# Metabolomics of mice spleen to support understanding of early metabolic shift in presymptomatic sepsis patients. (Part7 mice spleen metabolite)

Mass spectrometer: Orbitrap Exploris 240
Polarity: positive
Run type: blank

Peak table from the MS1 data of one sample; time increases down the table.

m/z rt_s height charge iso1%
107.085 431 3.8e5 - -
830.255 431 3.7e5 - -
830.356 431 3.0e5 - -
191.104 431 2.6e5 - -
163.075 431 2.5e5 - -
100.112 431 1.0e5 - -
129.052 431 6.1e4 - -
236.072 431 1.0e5 - -
175.090 431 7.7e4 - -
197.117 432 1.3e5 - -
99.080 432 1.1e5 - -
255.122 432 8.9e4 - -
474.327 432 7.6e4 - -
643.406 433 4.2e5 2 72
434.275 433 3.1e5 - -
117.091 433 2.8e5 - -
320.171 433 1.3e5 - -
327.008 433 8.8e4 - -
450.825 433 8.0e4 - -
258.170 433 8.0e4 - -
282.883 433 6.3e4 - -
262.218 433 3.9e5 - -
207.159 433 2.5e5 - -
215.128 433 2.0e5 - -
139.112 433 1.4e5 - -
207.099 433 1.3e5 - -
69.070 433 1.1e5 - -
175.133 433 1.1e5 - -
102.128 433 1.0e5 - -
131.961 433 9.9e4 - -
146.081 433 9.5e4 - -
112.039 433 8.6e4 - -
212.165 433 8.3e4 - -
267.925 433 6.9e4 - -
235.154 434 1.8e5 - -
180.102 434 1.4e5 - -
460.780 434 8.0e4 - -
101.060 435 3.7e5 - -
687.432 435 3.1e5 2 57
131.107 435 1.8e5 - -
479.310 435 1.6e5 - -
168.920 435 9.4e4 - -
98.984 435 2.4e5 - -
181.122 435 1.8e5 - -
295.152 435 1.0e5 - -
257.137 435 9.6e4 - -
198.185 436 4.1e5 - -
336.166 436 3.8e5 - -
488.158 436 2.2e5 - -
207.138 436 9.4e4 - -
209.154 436 8.1e4 - -
93.070 437 3.9e5 - -
201.089 437 3.4e5 - -
133.065 437 3.2e5 - -
193.122 437 2.6e5 - -
142.123 437 2.4e5 - -
191.104 437 1.8e5 - -
181.071 437 1.6e5 - -
119.085 437 9.4e4 - -
128.071 437 9.4e4 - -
183.102 437 4.2e5 - -
123.117 437 3.5e5 - -
127.112 437 8.1e4 - -
149.060 438 4.1e5 - -
200.107 438 1.9e5 - -
243.123 438 1.8e5 - -
226.191 439 3.7e5 - -
121.101 439 1.2e5 - -
173.117 439 4.1e5 - -
154.123 439 3.0e5 - -
137.096 439 1.8e5 - -
187.132 440 2.0e5 - -
279.159 440 1.3e5 - -
84.960 441 1.9e5 - -
382.837 441 1.7e5 - -
228.149 442 2.5e5 - -
87.044 442 2.4e5 - -
240.157 443 3.0e5 - -
232.191 443 3.9e5 - -
133.086 443 2.6e5 - -
81.070 443 2.4e5 - -
322.915 443 1.8e5 - -
187.133 445 3.4e5 - -
872.034 446 2.2e5 - -
827.901 447 3.5e5 - -
767.726 447 3.3e5 - -
237.148 450 1.6e5 - -
179.107 450 1.5e5 - -
107.085 451 2.0e5 - -
245.100 451 1.5e5 - -
304.176 452 2.4e5 - -
100.076 452 2.3e5 - -
215.128 452 1.9e5 - -
596.365 454 3.8e5 - -
118.979 454 1.8e5 - -
169.086 454 1.6e5 - -
259.201 455 1.8e5 - -
174.128 455 1.4e5 - -
121.101 455 1.4e5 - -
728.443 456 3.6e5 - -
179.143 456 2.9e5 - -
215.164 456 2.7e5 - -
772.470 456 2.9e5 - -
816.492 456 2.6e5 - -
97.065 456 1.5e5 - -
238.178 457 3.9e5 - -
225.110 457 3.2e5 - -
185.117 457 2.9e5 - -
217.143 457 2.4e5 - -
198.185 457 2.3e5 - -
227.164 457 2.2e5 - -
232.191 457 2.0e5 - -
483.805 458 4.2e5 - -
213.149 458 3.5e5 - -
253.142 458 1.7e5 - -
237.148 458 1.5e5 - -
308.900 458 1.4e5 - -
88.022 458 3.0e5 - -
217.107 459 1.3e5 - -
271.190 460 2.5e5 - -
311.183 460 2.2e5 - -
141.102 460 1.6e5 - -
275.221 460 1.4e5 - -
278.889 460 1.4e5 - -
209.115 460 2.8e5 - -
137.096 460 2.7e5 - -
256.191 460 2.4e5 - -
240.196 460 2.4e5 - -
173.117 460 2.1e5 - -
261.110 461 3.0e5 - -
536.406 461 2.3e5 - -
196.170 461 1.4e5 - -
239.128 462 2.4e5 - -
200.201 462 1.4e5 - -
682.290 462 3.1e5 - -
201.149 462 3.0e5 - -
84.960 462 2.0e5 - -
267.195 463 3.9e5 - -
235.169 463 2.8e5 - -
88.968 463 2.0e5 - -
198.185 464 3.7e5 - -
183.138 464 2.5e5 - -
225.148 464 2.9e5 - -
199.180 465 4.2e5 - -
827.477 465 3.1e5 - -
163.039 466 4.2e5 - -
203.086 466 4.2e5 - -
151.148 466 3.8e5 - -
97.101 466 3.5e5 - -
848.830 466 2.5e5 - -
121.101 466 2.2e5 - -
123.080 467 2.5e5 - -
195.138 468 3.9e5 - -
241.178 468 3.2e5 - -
221.154 468 1.9e5 - -
237.185 468 1.8e5 - -
217.143 468 2.5e5 - -
226.952 468 1.8e5 - -
191.164 469 4.0e5 - -
271.190 469 1.8e5 - -
260.222 470 3.4e5 - -
269.175 470 2.1e5 - -
241.141 470 3.9e5 - -
183.138 470 3.0e5 - -
966.503 470 2.2e5 - -
391.209 470 2.1e5 - -
99.044 470 2.0e5 - -
200.164 470 1.5e5 - -
237.146 471 4.1e5 - -
100.076 471 3.4e5 - -
201.149 471 3.3e5 - -
966.249 471 2.7e5 - -
442.337 471 1.4e5 - -
125.096 471 1.2e5 - -
137.133 472 3.8e5 - -
102.091 472 3.0e5 - -
185.154 472 2.5e5 - -
153.127 472 2.1e5 - -
267.925 472 1.7e5 - -
219.138 472 1.6e5 - -
281.174 472 1.9e5 - -
212.165 472 1.5e5 - -
227.127 472 1.3e5 - -
268.238 474 2.1e5 - -
85.065 474 1.4e5 - -
128.071 474 1.2e5 - -
120.102 474 1.1e5 - -
244.206 474 3.8e5 - -
308.185 475 3.7e5 - -
253.143 475 1.9e5 - -
179.143 475 1.6e5 - -
115.075 475 1.6e5 - -
197.154 475 3.4e5 - -
210.185 475 2.7e5 - -
174.185 476 2.5e5 - -
286.201 477 1.4e5 - -
131.961 477 1.1e5 - -
163.148 477 9.4e4 - -
163.075 477 1.9e5 - -
283.190 477 1.5e5 - -
255.195 477 1.0e5 - -
396.274 478 3.8e5 - -
294.206 478 3.4e5 - -
238.144 478 3.2e5 - -
299.162 478 2.6e5 - -
311.185 478 2.4e5 - -
123.092 478 1.2e5 - -
271.227 478 1.2e5 - -
309.204 479 4.0e5 - -
205.159 479 2.7e5 - -
216.196 479 2.0e5 - -
427.317 479 3.6e5 - -
187.148 479 3.2e5 - -
240.196 480 2.0e5 - -
207.174 480 1.9e5 - -
179.107 480 1.3e5 - -
543.340 480 1.1e5 - -
299.062 480 1.0e5 - -
321.315 480 1.0e5 - -
285.206 481 3.4e5 - -
213.185 481 2.3e5 - -
307.188 481 2.2e5 - -
139.112 481 1.1e5 - -
490.265 481 3.9e5 - -
181.122 481 3.6e5 - -
339.214 481 2.7e5 - -
241.143 481 2.0e5 - -
115.038 481 1.1e5 - -
500.379 481 1.1e5 - -
281.211 481 1.1e5 - -
129.052 481 1.0e5 - -
189.978 481 9.4e4 - -
446.239 482 3.7e5 - -
355.246 482 3.0e5 - -
297.242 482 2.9e5 - -
128.071 482 1.4e5 - -
275.258 482 1.2e5 - -
135.117 482 9.2e4 - -
137.096 482 8.3e4 - -
198.185 483 2.5e5 - -
539.229 483 2.4e5 - -
287.233 483 2.1e5 - -
224.201 483 1.5e5 - -
282.883 483 1.1e5 - -
654.259 483 8.5e4 - -
513.322 483 8.1e4 - -
384.275 484 3.4e5 - -
319.175 484 3.4e5 - -
210.185 484 2.5e5 - -
244.263 484 1.8e5 - -
258.206 484 1.3e5 - -
247.227 484 1.1e5 - -
184.170 485 3.8e5 - -
173.154 485 3.6e5 - -
251.173 485 2.6e5 - -
115.112 485 2.0e5 - -
217.106 485 1.7e5 - -
183.174 485 1.6e5 - -
119.085 485 1.3e5 - -
243.159 485 9.2e4 - -
128.107 485 8.1e4 - -
620.363 485 3.5e5 - -
223.169 485 3.0e5 - -
272.222 485 2.8e5 - -
271.188 485 2.7e5 - -
117.091 485 1.5e5 - -
215.164 485 1.4e5 - -
325.199 485 1.2e5 - -
267.157 485 1.2e5 - -
241.180 485 1.1e5 - -
368.425 485 1.0e5 - -
115.038 486 1.1e5 - -
291.195 486 9.4e4 - -
267.268 486 8.5e4 - -
225.091 487 1.4e5 - -
280.162 487 1.1e5 - -
295.226 487 1.0e5 - -
158.096 487 1.0e5 - -
520.333 487 9.3e4 - -
366.865 487 8.5e4 - -
331.217 487 2.8e5 - -
283.188 487 2.5e5 - -
226.217 487 2.1e5 - -
175.148 487 1.4e5 - -
111.044 488 2.8e5 - -
430.347 488 2.5e5 - -
193.143 488 9.6e4 - -
175.090 488 9.3e4 - -
181.159 488 8.0e4 - -
706.328 489 3.9e5 - -
177.127 489 3.7e5 - -
200.237 489 2.8e5 - -
219.174 489 2.5e5 - -
253.141 489 2.5e5 - -
149.132 489 2.4e5 - -
216.196 489 1.5e5 - -
167.143 489 9.9e4 - -
86.060 489 7.5e4 - -
294.206 489 4.1e5 - -
153.127 489 3.3e5 - -
135.117 489 3.3e5 - -
149.060 489 2.7e5 - -
239.201 489 2.4e5 - -
243.243 489 2.3e5 - -
294.183 489 1.9e5 - -
221.190 489 1.8e5 - -
197.190 489 1.2e5 - -
98.096 489 1.2e5 - -
193.122 489 9.8e4 - -
195.101 489 9.6e4 - -
146.081 490 1.0e5 - -
188.128 490 7.8e4 - -
387.193 491 3.2e5 - -
182.009 491 2.0e5 - -
233.190 491 1.3e5 - -
168.919 491 1.2e5 - -
87.077 492 2.3e5 - -
146.974 492 1.2e5 - -
165.091 492 1.1e5 - -
425.363 492 9.0e4 - -
223.075 493 3.3e5 - -
252.172 493 3.1e5 - -
356.186 493 2.8e5 - -
219.138 493 1.7e5 - -
217.068 493 1.3e5 - -
344.243 493 2.5e5 - -
358.222 493 2.1e5 - -
327.216 493 2.0e5 - -
363.099 493 2.0e5 - -
364.834 493 1.1e5 - -
378.813 493 1.1e5 - -
565.567 493 8.0e4 - -
241.216 493 7.7e4 - -
129.127 494 3.5e5 - -
150.027 495 1.3e5 - -
236.072 495 1.2e5 - -
197.117 495 9.0e4 - -
342.170 495 3.0e5 - -
200.173 495 1.3e5 - -
233.060 495 1.3e5 - -
190.077 495 1.0e5 - -
343.209 496 2.4e5 - -
99.008 496 2.4e5 - -
217.162 496 1.5e5 - -
288.922 496 1.3e5 - -
291.253 496 1.0e5 - -
72.044 496 1.0e5 - -
281.210 496 9.9e4 - -
432.885 497 4.0e5 - -
224.062 497 3.2e5 - -
299.062 497 2.8e5 - -
428.891 497 2.6e5 - -
452.870 497 2.5e5 - -
454.867 497 2.5e5 - -
332.120 497 2.1e5 - -
113.096 497 1.1e5 - -
128.107 497 1.0e5 - -
399.235 497 9.2e4 - -
99.080 497 8.4e4 - -
392.288 497 7.0e4 - -
290.209 497 2.7e5 - -
225.185 497 1.6e5 - -
226.141 497 1.5e5 - -
115.039 497 1.2e5 - -
548.504 497 1.0e5 - -
518.813 497 9.9e4 - -
427.267 497 8.4e4 - -
337.271 498 3.3e5 1 29
524.322 498 1.8e5 - -
315.289 498 1.2e5 - -
300.202 498 1.0e5 - -
137.096 498 8.2e4 - -
304.191 499 1.9e5 - -
450.824 499 1.7e5 - -
733.453 499 1.5e5 - -
221.190 499 1.3e5 - -
167.143 499 3.6e5 - -
711.440 499 2.9e5 2 75
267.157 499 2.2e5 - -
654.259 499 9.8e4 - -
279.195 500 2.2e5 - -
244.227 500 1.2e5 - -
298.207 500 1.1e5 - -
726.024 500 9.6e4 - -
223.206 500 8.8e4 - -
387.214 500 8.3e4 - -
699.266 500 8.0e4 - -
135.117 501 3.8e5 - -
364.834 501 9.9e4 - -
153.127 501 3.2e5 - -
237.185 501 3.0e5 - -
315.157 501 3.0e5 - -
307.248 501 2.8e5 - -
295.226 501 1.2e5 - -
332.860 501 8.9e4 - -
70.065 501 7.8e4 - -
211.169 502 4.1e5 - -
272.258 502 3.4e5 - -
416.756 502 2.9e5 - -
277.180 502 2.7e5 - -
